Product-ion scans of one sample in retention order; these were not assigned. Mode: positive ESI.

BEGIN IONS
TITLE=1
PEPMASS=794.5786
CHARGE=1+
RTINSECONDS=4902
183.9804 54
199.0248 9
459.4033 8
495.4927 31
521.5721 38
523.4919 100
524.4431 8
535.5298 12
537.5471 15
549.5783 40
551.4396 19
614.6464 10
652.9369 9
653.6713 70
735.5862 34
776.7026 15
777.6010 23
794.5734 47
END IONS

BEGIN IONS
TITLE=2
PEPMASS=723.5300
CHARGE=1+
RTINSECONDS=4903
310.3505 4
357.1104 4
364.3104 6
365.3655 10
451.4935 4
467.4896 6
470.3060 5
577.5544 6
596.3966 5
597.4912 18
599.6689 100
600.7103 6
626.7982 5
662.6628 6
664.5995 16
680.5922 4
705.4880 17
706.5494 6
END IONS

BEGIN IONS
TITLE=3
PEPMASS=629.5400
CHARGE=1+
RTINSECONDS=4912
159.0846 3
163.1521 3
187.0675 3
205.1906 2
267.2110 4
269.2080 3
271.2108 9
289.3053 6
327.2722 5
341.3137 100
342.3174 40
343.3773 20
345.3693 25
346.3355 4
555.6003 3
573.5895 3
611.5197 2
612.4286 2
END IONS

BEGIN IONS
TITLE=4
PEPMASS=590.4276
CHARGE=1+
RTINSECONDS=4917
149.1076 2
251.2492 3
265.1613 2
266.2425 2
323.0146 3
489.1009 3
492.5560 2
514.1890 3
516.5488 2
517.2473 2
530.1110 10
555.3850 9
563.8051 3
572.5698 12
573.4427 100
574.0629 3
574.9031 3
582.0403 3
END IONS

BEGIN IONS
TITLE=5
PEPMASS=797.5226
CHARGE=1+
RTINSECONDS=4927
120.9648 15
121.9442 4
135.0832 10
184.0717 52
185.0746 8
195.0011 13
233.7546 4
287.9456 4
339.2865 56
441.2323 25
459.2444 100
495.2624 6
524.4742 5
527.1254 5
551.3154 5
572.2339 4
606.1586 5
642.9946 5
END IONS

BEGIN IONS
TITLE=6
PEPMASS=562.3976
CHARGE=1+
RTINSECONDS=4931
192.1516 8
194.2036 10
221.1572 9
237.2811 8
280.2094 11
281.2326 13
319.3490 13
372.1587 13
385.1689 11
394.1150 8
499.1683 8
503.4410 15
517.1342 8
519.3228 8
526.3525 35
544.5742 100
545.4905 53
552.2882 16
END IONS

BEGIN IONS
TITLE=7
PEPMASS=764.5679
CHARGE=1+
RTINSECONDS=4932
184.1316 19
185.1360 7
186.1327 8
387.3029 19
467.3127 13
493.4634 13
507.5649 7
510.4961 6
521.5187 17
526.5256 7
579.5476 22
623.5510 100
627.7125 6
663.5504 7
705.6282 11
721.5850 6
746.6682 18
755.5551 10
END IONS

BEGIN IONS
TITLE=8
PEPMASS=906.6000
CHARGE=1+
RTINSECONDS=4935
579.6573 10
601.5079 6
604.6525 19
605.5331 100
606.6964 18
607.6890 36
632.6403 8
633.7347 19
646.5228 19
650.8804 9
747.4674 10
784.7679 6
821.6100 61
847.0817 11
847.7549 6
850.6240 6
889.0168 18
889.7296 11
END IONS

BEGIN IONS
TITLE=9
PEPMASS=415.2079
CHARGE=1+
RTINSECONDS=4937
91.0701 4
119.0367 100
127.0142 10
133.0482 5
247.1396 2
259.1938 4
276.9991 4
279.1044 4
295.1823 25
397.3409 12
END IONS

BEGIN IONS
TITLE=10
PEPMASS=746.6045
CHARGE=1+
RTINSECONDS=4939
184.0048 100
605.5459 83
623.6105 4
703.5647 26
704.5308 9
728.2697 5
729.3295 8
END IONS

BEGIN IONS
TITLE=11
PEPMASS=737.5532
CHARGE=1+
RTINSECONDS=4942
245.1664 9
263.3145 100
265.2938 8
301.3225 7
303.3345 12
457.3446 15
466.3261 14
471.2313 12
475.5396 18
493.5035 8
591.6744 12
601.4683 20
636.8064 22
653.6439 16
663.5627 22
681.5312 7
719.7841 31
720.4544 11
END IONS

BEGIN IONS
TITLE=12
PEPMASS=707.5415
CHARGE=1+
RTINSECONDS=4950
184.0246 100
185.2039 10
367.4276 5
445.0057 5
469.4791 6
549.5986 4
570.2851 9
580.5444 7
581.4677 12
583.6240 13
592.5200 15
609.7108 13
647.2132 6
651.3473 6
654.6899 6
672.5931 5
689.6982 40
690.6060 14
END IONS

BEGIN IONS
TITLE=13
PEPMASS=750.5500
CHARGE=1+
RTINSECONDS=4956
184.0805 3
266.1715 3
359.3312 8
361.3152 17
364.2498 100
365.2941 6
387.2459 36
390.2329 66
392.2634 21
494.5788 4
609.6377 9
626.4794 7
627.5171 3
652.4955 3
691.6208 3
722.5318 3
732.5325 17
733.5228 7
END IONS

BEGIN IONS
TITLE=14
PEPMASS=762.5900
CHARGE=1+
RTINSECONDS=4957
183.9950 100
184.9601 21
185.9780 7
378.2133 3
385.4084 5
475.2001 3
505.3418 3
506.5214 3
577.5860 25
621.6042 6
719.1868 4
744.6912 5
745.5923 4
762.5881 6
END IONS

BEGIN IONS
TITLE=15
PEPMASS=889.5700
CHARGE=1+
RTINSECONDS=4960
283.0558 24
284.0134 12
505.3043 53
590.6791 21
603.7982 9
605.5283 16
606.8598 17
607.6653 20
627.5516 35
628.6024 15
629.6496 100
630.4819 10
631.4825 12
749.7506 9
758.6803 64
843.8853 18
871.6549 27
873.0338 24
END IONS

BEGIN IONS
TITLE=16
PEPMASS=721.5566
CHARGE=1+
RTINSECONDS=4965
184.1101 57
185.1632 6
464.1992 6
469.1976 15
508.3940 5
571.4881 11
579.5208 5
595.4302 100
596.4702 10
597.5821 21
598.2731 7
599.0927 6
606.5950 64
623.5084 13
633.6300 6
661.5622 30
703.9193 7
704.6378 33
END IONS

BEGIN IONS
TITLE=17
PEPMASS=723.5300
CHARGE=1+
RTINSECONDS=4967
215.1066 6
231.2553 4
249.2891 6
360.2655 8
364.3691 28
365.2833 19
385.3524 4
423.3320 7
577.6248 6
597.3909 17
599.5665 100
606.4047 5
625.6540 6
638.1681 6
664.5355 40
679.4233 4
705.7896 11
706.6138 31
END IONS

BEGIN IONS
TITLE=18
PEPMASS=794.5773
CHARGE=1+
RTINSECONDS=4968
184.1161 47
457.1989 8
459.3257 14
495.5251 14
509.5266 11
521.5792 67
522.7211 12
523.5015 100
535.5938 21
537.3372 12
549.5010 37
551.6148 18
563.5562 7
577.5225 13
653.5571 81
735.5533 39
776.8461 12
777.6998 22
END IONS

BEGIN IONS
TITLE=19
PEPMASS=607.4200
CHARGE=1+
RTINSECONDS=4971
248.2720 6
249.2477 3
265.2434 20
266.2477 17
267.2671 16
268.3114 7
321.2204 4
322.2731 6
495.2984 13
532.5794 6
533.5303 2
551.3823 100
552.4943 3
586.4476 2
589.5690 7
590.4498 3
598.6996 5
END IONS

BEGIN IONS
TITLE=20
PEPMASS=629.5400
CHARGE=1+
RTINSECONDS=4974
159.1240 3
163.1547 3
173.1336 3
175.1459 3
203.1296 3
229.2185 2
267.2551 4
270.2209 2
271.2513 10
289.1971 7
341.2739 100
342.2879 38
343.2960 25
345.2471 28
346.2814 3
555.5423 4
611.5826 3
612.6284 4
END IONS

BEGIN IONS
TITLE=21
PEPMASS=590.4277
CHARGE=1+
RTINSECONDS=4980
255.2624 3
307.2403 3
325.2948 3
492.6003 2
529.4360 2
530.2259 3
548.8996 2
555.2548 2
572.5125 14
573.4521 100
END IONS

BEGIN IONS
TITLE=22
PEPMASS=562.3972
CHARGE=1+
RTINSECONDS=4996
205.1534 10
220.2117 15
255.2015 11
261.3085 17
279.2395 16
280.2200 25
308.3148 22
368.2355 23
374.2966 13
380.2282 12
450.3967 11
476.9133 10
502.1953 11
504.4327 12
527.2997 12
544.5389 100
545.5308 38
553.9799 19
END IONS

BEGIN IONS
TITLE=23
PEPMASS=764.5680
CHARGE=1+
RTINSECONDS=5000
184.1499 49
185.0645 13
378.3842 29
435.4211 16
476.4567 17
493.4572 32
519.4382 16
521.4280 36
537.6775 13
579.6112 23
613.6705 30
623.5381 100
627.6559 31
704.8895 13
705.7367 38
728.7964 22
746.5146 46
747.4738 34
END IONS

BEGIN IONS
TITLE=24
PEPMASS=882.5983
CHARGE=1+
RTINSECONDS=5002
282.9073 44
287.1077 39
579.5368 25
581.6462 39
597.5981 21
599.6337 52
600.5720 38
601.7163 18
603.1953 15
609.5796 14
621.5040 16
622.5603 100
623.6473 13
625.5903 28
626.6757 17
627.5476 40
823.6577 18
854.3826 12
END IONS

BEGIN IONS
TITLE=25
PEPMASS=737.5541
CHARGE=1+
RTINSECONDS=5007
161.1653 8
263.2719 100
270.1826 15
323.2490 11
394.3102 11
419.3144 9
475.2635 9
520.3686 8
601.6057 10
606.6268 13
613.6446 20
656.1342 8
663.6466 36
677.2748 24
678.4537 12
704.4673 18
719.6400 8
737.5590 66
END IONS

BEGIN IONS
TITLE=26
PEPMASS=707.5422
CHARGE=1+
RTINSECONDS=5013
184.0394 100
185.0997 18
262.8411 6
292.3331 5
479.1552 6
545.5247 5
557.2222 5
580.4756 5
581.3894 15
583.6341 10
592.4575 10
606.5382 5
647.6848 6
661.2368 6
684.9676 10
689.7162 27
690.3508 6
698.6317 8
END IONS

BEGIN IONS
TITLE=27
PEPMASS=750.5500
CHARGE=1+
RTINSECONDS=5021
359.3198 11
361.2382 14
364.2729 100
365.3123 5
387.2787 49
390.2870 61
392.3553 15
479.4616 4
507.4958 2
510.3582 2
609.6287 13
626.6066 6
636.0184 2
663.5151 3
707.5548 5
732.5561 29
735.2853 2
741.5978 4
END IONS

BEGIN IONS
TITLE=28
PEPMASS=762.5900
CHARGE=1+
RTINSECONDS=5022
184.0206 100
185.0177 27
186.1347 6
378.3305 5
385.2675 3
476.4640 2
577.6145 31
621.6349 2
719.7072 3
744.7269 3
754.1801 2
END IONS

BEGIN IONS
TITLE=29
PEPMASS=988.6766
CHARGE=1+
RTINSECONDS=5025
553.6616 20
577.6041 25
603.4974 22
604.4360 23
605.5700 56
616.2535 17
629.5967 31
688.8153 18
689.6126 37
715.6667 21
745.5852 23
770.3873 18
852.5392 26
894.4866 23
903.7373 100
931.7012 43
944.6982 27
970.5516 17
END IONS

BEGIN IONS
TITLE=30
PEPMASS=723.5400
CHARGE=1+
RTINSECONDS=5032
309.2968 3
359.3738 4
360.3214 11
365.3064 10
422.9869 5
441.2098 4
481.9640 4
582.5247 4
596.3912 4
597.4786 16
599.5762 100
608.3980 7
625.5839 11
664.5919 28
667.7176 6
680.5895 4
705.5825 10
706.5765 20
END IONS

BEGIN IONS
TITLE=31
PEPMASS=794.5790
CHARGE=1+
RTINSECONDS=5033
184.0786 52
236.0797 7
437.3578 8
457.2335 7
459.2789 7
495.4303 19
509.5591 13
521.5116 51
523.3845 100
535.5934 20
537.5705 17
549.4232 47
551.6180 18
653.5597 78
735.6119 48
736.6619 11
776.5753 13
777.6710 20
END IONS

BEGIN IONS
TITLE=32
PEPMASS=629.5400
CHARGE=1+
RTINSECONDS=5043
163.1524 3
173.1629 4
187.1447 3
189.0780 4
201.2297 4
203.2256 3
267.2858 5
269.2095 3
271.1967 9
289.2406 5
327.3132 3
339.3240 4
341.2749 100
342.2673 46
343.3069 26
345.2668 26
555.6772 4
611.4321 4
END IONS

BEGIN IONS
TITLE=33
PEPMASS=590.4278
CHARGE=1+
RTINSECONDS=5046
264.1305 2
335.2074 4
351.7159 2
409.3524 2
447.3553 11
455.4192 3
473.4566 3
492.5926 2
516.2864 3
529.6322 8
559.5339 3
568.1464 2
572.6076 21
573.4548 100
579.1703 2
END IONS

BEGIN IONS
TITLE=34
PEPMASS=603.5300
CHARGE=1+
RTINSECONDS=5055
135.1221 4
149.1358 4
165.1657 3
177.0550 3
189.1957 2
247.2179 6
265.1998 43
266.3026 3
283.3219 2
313.3751 3
319.2839 6
321.2766 13
341.3389 18
519.3306 3
529.6518 12
585.4487 5
586.5718 4
603.5237 100
END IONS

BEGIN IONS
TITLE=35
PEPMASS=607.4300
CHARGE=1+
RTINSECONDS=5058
137.0723 3
151.1384 2
248.2722 3
265.2156 16
266.2987 19
267.2260 19
268.2747 6
295.3538 2
321.3531 3
322.3611 3
323.2716 3
341.3005 3
495.3519 11
532.5634 7
551.3395 100
589.5290 6
598.5450 4
END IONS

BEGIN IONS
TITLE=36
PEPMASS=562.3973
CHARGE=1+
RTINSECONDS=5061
192.0362 12
217.2663 17
243.1472 15
322.1908 24
371.2361 17
401.0397 13
419.2831 14
431.9029 14
442.4587 11
489.3234 10
503.1431 21
504.5135 18
526.5386 13
530.2819 19
543.7152 17
544.4914 34
545.4735 100
550.3732 10
END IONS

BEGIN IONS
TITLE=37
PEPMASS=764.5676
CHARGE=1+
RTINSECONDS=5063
184.1260 22
186.0435 9
283.0567 9
378.4547 26
387.3815 8
465.5394 9
493.5272 46
503.2578 11
507.4590 11
521.5043 9
535.5845 9
547.5137 8
617.2352 8
623.5983 100
627.4948 9
641.7370 8
701.3695 17
746.8188 47
END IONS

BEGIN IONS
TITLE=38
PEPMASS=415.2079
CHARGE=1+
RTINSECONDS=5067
91.1128 4
97.0605 2
119.0517 100
127.0472 8
133.0921 7
151.1205 2
217.1686 2
247.1483 4
277.1086 7
279.1921 3
295.0302 24
396.4430 3
397.3271 8
END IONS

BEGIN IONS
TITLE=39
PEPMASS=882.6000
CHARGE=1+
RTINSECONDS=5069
283.0356 25
286.9377 17
288.0144 14
553.2307 11
579.6619 12
580.8317 17
581.5807 50
599.4775 24
600.5312 46
608.6143 13
609.7287 10
622.5952 100
623.6713 17
625.6166 19
626.5823 24
856.1588 14
865.0651 14
865.8192 15
END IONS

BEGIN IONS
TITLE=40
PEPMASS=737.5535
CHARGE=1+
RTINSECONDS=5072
186.0277 10
263.2012 100
437.4279 12
455.3229 11
457.2433 10
475.4523 12
558.4003 10
565.6032 13
591.7004 14
592.6568 11
596.5671 11
601.5555 15
602.6682 10
613.6981 12
664.6121 10
677.4194 12
694.6664 10
719.6340 44
END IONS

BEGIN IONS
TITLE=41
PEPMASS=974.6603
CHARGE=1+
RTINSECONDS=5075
293.3434 8
302.8885 13
349.1931 13
392.0952 18
408.3303 21
442.3627 26
627.6960 54
655.6279 100
701.7422 15
789.3095 8
791.5239 9
843.6122 21
852.6484 9
889.7796 52
892.6374 9
938.6539 19
957.0717 88
957.9767 19
END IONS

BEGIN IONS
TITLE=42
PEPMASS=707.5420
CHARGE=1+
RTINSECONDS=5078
169.0311 3
183.9948 100
185.0820 13
186.1483 4
271.1855 7
279.1356 8
283.2670 6
414.6650 4
433.5172 8
455.4766 4
512.4398 5
581.3635 23
587.5950 7
592.4899 16
609.7014 4
628.2320 5
636.6619 6
689.4380 26
END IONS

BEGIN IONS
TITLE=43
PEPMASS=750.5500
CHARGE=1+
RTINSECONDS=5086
294.2795 6
359.2512 5
361.2841 10
364.2669 100
365.0850 10
387.4007 40
390.3983 44
392.3740 23
466.5312 5
492.1216 5
510.8000 6
532.2473 4
609.5619 14
626.7484 8
707.5964 13
715.8581 8
732.5640 35
733.6979 10
END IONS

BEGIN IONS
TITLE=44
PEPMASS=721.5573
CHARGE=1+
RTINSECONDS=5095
184.0739 60
375.4092 7
469.2449 5
477.4327 4
585.1220 6
594.7340 6
595.4812 100
596.5322 11
597.5270 21
605.4100 6
606.4962 75
661.5556 56
663.1816 7
675.3397 9
703.5296 5
704.5226 54
712.5725 7
721.5629 56
END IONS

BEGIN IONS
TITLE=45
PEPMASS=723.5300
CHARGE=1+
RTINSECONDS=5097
364.3304 14
365.3878 11
431.4610 3
532.8283 3
541.4459 3
597.4075 16
599.5014 100
625.5737 15
636.6077 4
645.4280 3
649.6161 5
664.7032 11
667.4459 4
680.6540 6
687.5539 4
688.8801 3
705.6749 16
706.7076 15
END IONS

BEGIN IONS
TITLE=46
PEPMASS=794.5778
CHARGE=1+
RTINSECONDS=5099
184.0463 40
457.2968 10
459.3204 16
495.4171 14
509.6121 6
521.5246 39
522.4139 9
523.5433 100
535.5102 26
549.6409 59
551.5481 19
577.5560 9
653.6688 68
679.6349 7
735.6887 23
736.5701 7
776.8290 12
777.6229 16
END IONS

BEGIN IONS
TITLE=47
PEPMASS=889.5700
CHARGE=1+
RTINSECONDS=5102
283.0566 23
285.0745 10
286.9215 14
505.3615 27
549.7950 9
577.6568 8
590.4590 12
605.5797 9
607.5887 27
618.5660 16
627.7216 12
628.5983 12
629.5919 100
647.6624 8
689.2484 9
758.6857 81
772.6873 15
804.5394 11
END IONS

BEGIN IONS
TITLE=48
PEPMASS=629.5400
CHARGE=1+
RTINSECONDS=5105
131.0213 3
161.1198 3
175.1004 3
189.0489 3
203.1419 4
205.2037 4
267.2942 6
271.2626 7
289.2477 5
327.3212 3
341.2852 100
342.2936 40
343.3407 24
345.3212 23
346.3141 4
573.5397 3
611.5852 4
612.5894 4
END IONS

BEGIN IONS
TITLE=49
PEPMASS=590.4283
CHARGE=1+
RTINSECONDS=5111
233.2570 3
307.3252 7
335.3229 3
428.2806 3
455.3600 3
467.5158 3
475.5140 3
477.6588 2
478.3651 3
488.6622 3
520.5991 3
530.8122 3
532.5818 5
554.4504 3
555.3848 2
571.9589 3
572.8873 13
573.5050 100
END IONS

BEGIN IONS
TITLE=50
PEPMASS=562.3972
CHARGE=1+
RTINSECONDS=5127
122.1054 12
185.0069 21
198.1452 13
215.0938 15
225.0925 12
256.2580 12
279.2838 19
326.2928 17
340.4221 13
367.2599 14
399.2834 17
503.6609 18
506.5564 20
526.5674 29
527.6556 22
535.0308 17
544.6760 100
545.3755 18
END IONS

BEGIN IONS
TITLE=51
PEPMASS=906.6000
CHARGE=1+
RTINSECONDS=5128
287.0369 10
305.0956 4
577.5319 8
578.4125 10
579.7096 14
605.7333 81
607.5650 53
624.6116 10
633.6097 15
646.6155 5
761.6752 5
819.5893 6
821.6143 100
846.6276 7
847.4688 5
850.4648 4
888.8723 20
889.8845 15
END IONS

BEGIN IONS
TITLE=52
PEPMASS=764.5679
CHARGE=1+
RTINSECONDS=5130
186.1229 18
378.4354 13
387.3871 13
437.1931 14
493.5349 24
521.7782 11
578.5858 20
584.8008 9
603.5470 8
608.9407 12
623.6085 100
705.5402 26
706.4479 11
721.3891 10
730.2383 18
738.1191 10
746.7238 21
747.7797 16
END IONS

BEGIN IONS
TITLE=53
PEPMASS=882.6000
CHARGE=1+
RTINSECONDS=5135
283.0295 23
287.0703 36
288.2990 8
580.6285 40
581.6108 11
599.5910 17
600.6226 31
601.6146 9
608.7313 15
609.5745 10
621.6390 13
622.5249 100
625.6306 15
626.5596 12
795.7244 12
797.7866 14
864.4534 9
865.5612 13
END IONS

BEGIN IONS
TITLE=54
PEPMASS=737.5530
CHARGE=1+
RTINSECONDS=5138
184.1423 14
245.1627 10
263.3020 100
301.2845 8
378.7716 9
475.3823 16
527.4377 8
578.6511 12
591.6770 12
597.3824 7
601.6508 7
611.4553 10
625.4269 10
663.5708 38
681.2740 7
702.4086 7
719.6590 13
720.7632 7
END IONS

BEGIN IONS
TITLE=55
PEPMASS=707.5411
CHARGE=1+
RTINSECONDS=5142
184.1612 100
185.1954 18
266.2528 7
436.4755 5
439.5215 8
475.4487 5
510.2206 5
546.3951 9
561.7652 6
581.6224 6
584.4464 8
592.6057 7
609.5990 10
610.7545 10
673.1126 13
677.5897 5
689.6984 6
690.5431 18
END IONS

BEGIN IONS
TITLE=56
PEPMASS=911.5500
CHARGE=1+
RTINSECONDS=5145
282.9973 28
341.2590 2
627.4708 9
629.5799 18
649.5972 4
650.5764 8
651.5746 100
669.6060 4
826.7758 2
END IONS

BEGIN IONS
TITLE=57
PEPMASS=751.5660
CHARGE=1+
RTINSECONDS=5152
233.1008 15
288.3510 13
361.3445 18
362.4113 27
364.3842 100
365.2102 69
387.3803 64
388.3334 32
390.2881 91
391.3999 48
392.4475 23
521.7478 12
605.5941 12
610.7026 22
627.6509 30
653.7194 20
733.5995 28
742.4985 13
END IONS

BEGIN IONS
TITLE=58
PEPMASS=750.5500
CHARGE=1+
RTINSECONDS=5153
309.1878 4
359.3674 14
361.2992 28
364.2742 100
365.3158 15
366.3917 8
387.3574 62
390.2599 84
392.3581 20
510.5372 4
549.5296 4
609.6677 16
614.4321 4
626.8544 5
691.4393 4
707.5710 7
709.4839 5
732.5511 54
END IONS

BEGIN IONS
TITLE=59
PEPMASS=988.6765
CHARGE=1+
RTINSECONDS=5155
577.6317 14
603.5756 38
605.6206 13
624.2552 10
627.6656 10
654.6920 15
661.6422 12
687.8054 33
689.7355 78
703.8130 16
717.6952 10
832.5754 12
881.7678 10
901.5788 13
903.5332 100
931.8067 13
954.1348 14
970.6814 20
END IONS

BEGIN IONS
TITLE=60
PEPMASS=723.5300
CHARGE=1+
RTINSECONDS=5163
249.2108 13
309.2341 7
360.3100 7
364.2975 13
365.1630 6
524.3643 4
597.4328 5
599.5699 100
608.5439 12
625.7147 8
638.5876 4
657.5880 5
663.5114 11
664.7253 8
680.5049 11
705.6053 16
706.6556 18
714.5166 4
END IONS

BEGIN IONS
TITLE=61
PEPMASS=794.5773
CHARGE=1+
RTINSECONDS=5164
184.1106 44
198.9783 12
457.3215 34
459.2764 16
509.5277 23
521.5864 48
523.5815 97
535.6232 24
537.7574 13
549.5797 49
551.5666 31
577.4677 11
653.5949 91
735.6976 86
775.9868 12
776.7701 23
777.7195 23
794.5843 100
END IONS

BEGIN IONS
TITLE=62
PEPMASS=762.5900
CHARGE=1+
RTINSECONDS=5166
184.0157 100
185.0338 31
186.0060 8
378.3256 2
476.5714 2
505.3920 3
506.5537 3
577.6445 37
617.8832 3
619.5462 3
621.6290 3
663.5302 2
682.6578 4
703.2855 2
704.7759 4
719.4057 3
744.9339 11
745.8139 9
END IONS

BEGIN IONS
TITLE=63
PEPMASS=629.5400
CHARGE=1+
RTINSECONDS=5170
145.0606 2
175.0956 4
201.1633 3
267.3100 3
269.2294 4
271.2219 12
289.2653 10
309.2793 3
327.3055 3
341.2729 100
342.3493 44
343.2578 22
345.2531 23
346.2483 5
555.6113 3
573.6152 4
611.7003 3
612.6096 4
END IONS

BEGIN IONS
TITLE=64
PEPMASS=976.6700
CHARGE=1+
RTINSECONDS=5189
311.0834 31
534.8862 21
577.4672 40
591.5436 20
592.6243 23
603.4910 28
631.7324 25
657.7613 24
675.7715 23
677.6962 41
691.5878 33
716.4507 23
818.6208 27
840.7365 58
845.5388 100
859.6873 64
891.6337 25
959.6714 87
END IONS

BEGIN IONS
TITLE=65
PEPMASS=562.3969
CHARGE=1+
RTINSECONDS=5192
206.1694 9
211.1162 18
213.2424 12
279.2951 18
280.3248 32
370.2602 9
371.2908 13
376.0162 16
413.3181 15
416.1424 13
426.1222 9
456.2065 11
467.5305 19
488.4756 17
516.5372 15
526.5043 9
544.5077 100
545.6798 43
END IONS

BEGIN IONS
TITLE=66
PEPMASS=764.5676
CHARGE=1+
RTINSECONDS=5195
254.9170 10
406.3934 5
408.8362 7
493.5430 10
495.4750 12
521.5366 4
541.6404 6
579.5532 13
605.9155 6
619.5436 9
622.4164 5
623.5679 100
640.8201 10
665.4781 6
705.6113 16
730.2102 6
746.8892 14
747.8098 12
END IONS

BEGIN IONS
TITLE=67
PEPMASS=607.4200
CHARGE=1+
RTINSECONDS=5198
132.0577 3
151.1603 3
248.1946 3
249.1627 4
265.2203 27
266.3010 21
267.3023 20
268.2289 7
279.2371 4
321.3268 5
322.3445 5
495.3739 12
532.5879 7
533.5043 4
551.3364 100
588.6912 6
590.6088 4
598.7446 11
END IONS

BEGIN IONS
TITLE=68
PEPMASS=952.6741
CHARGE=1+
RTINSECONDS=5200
313.2636 20
605.5366 24
606.6315 20
607.6310 43
613.4157 19
615.6111 19
633.6623 34
651.5903 18
653.6763 27
679.9989 20
692.6321 31
696.6427 22
805.6320 23
836.6195 16
867.6224 14
868.7130 15
869.6014 20
935.9818 100
END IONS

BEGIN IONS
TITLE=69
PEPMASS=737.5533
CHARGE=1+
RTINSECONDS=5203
185.2294 10
186.0410 6
263.2800 100
319.3938 7
475.3137 14
515.5090 7
601.3581 11
602.5259 6
611.7703 15
613.6108 18
622.4810 7
631.4213 13
663.6104 18
664.7070 7
681.7010 8
691.1718 9
714.4424 9
719.6877 35
END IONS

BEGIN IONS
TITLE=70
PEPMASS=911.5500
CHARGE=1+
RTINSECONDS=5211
283.0203 30
287.0562 4
626.4788 2
627.4822 3
628.7177 3
629.6059 14
649.6196 3
650.7110 15
651.5758 100
652.8436 3
669.8073 3
893.7722 2
END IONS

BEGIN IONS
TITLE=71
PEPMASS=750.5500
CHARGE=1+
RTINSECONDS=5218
309.3780 2
359.3848 7
361.3099 8
364.2573 100
366.0299 3
387.3145 36
390.2672 45
392.3785 18
479.5354 2
507.4908 3
510.3802 4
609.7123 9
626.7510 3
631.6797 2
662.6721 2
664.5187 2
715.6440 2
732.6719 22
END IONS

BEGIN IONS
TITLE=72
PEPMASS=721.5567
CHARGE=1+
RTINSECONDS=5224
184.0469 63
200.0202 6
361.3972 4
420.4115 3
469.5158 5
497.7042 3
539.5875 5
585.5402 4
595.3475 100
596.3384 15
597.5239 13
606.5211 63
636.5298 6
646.0981 4
661.5953 33
685.5904 4
703.7629 33
704.6219 27
END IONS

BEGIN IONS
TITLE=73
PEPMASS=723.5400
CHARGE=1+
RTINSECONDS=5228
265.2178 4
298.7794 4
357.9478 5
359.2708 3
364.3016 9
365.3516 10
376.3772 3
489.2770 3
577.6422 3
597.4514 5
599.5799 100
608.4605 6
625.6603 15
629.1456 3
641.5452 4
664.4171 10
705.2803 5
706.3059 16
END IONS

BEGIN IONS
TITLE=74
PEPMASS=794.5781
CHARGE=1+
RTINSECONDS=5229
184.0375 44
199.0138 7
437.9467 7
457.3803 8
463.5066 6
495.5986 18
521.4917 53
522.5232 6
523.5075 100
535.5156 18
537.6605 21
549.5267 39
551.5901 16
636.3807 6
653.6984 63
735.5650 32
776.5862 7
777.6286 22
END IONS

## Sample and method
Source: Homo sapiens
MS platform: LTQ Orbitrap Velos
Preparation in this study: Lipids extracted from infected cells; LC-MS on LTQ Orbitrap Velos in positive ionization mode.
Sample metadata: treatment: mock infection; dose: MOI 5; strain: 2B4; time: 0 h post-infection; material: cells; method: lipidomics, positive ionization, LTQ Orbitrap Velos
Dataset: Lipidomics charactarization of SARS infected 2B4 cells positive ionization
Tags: proteomics
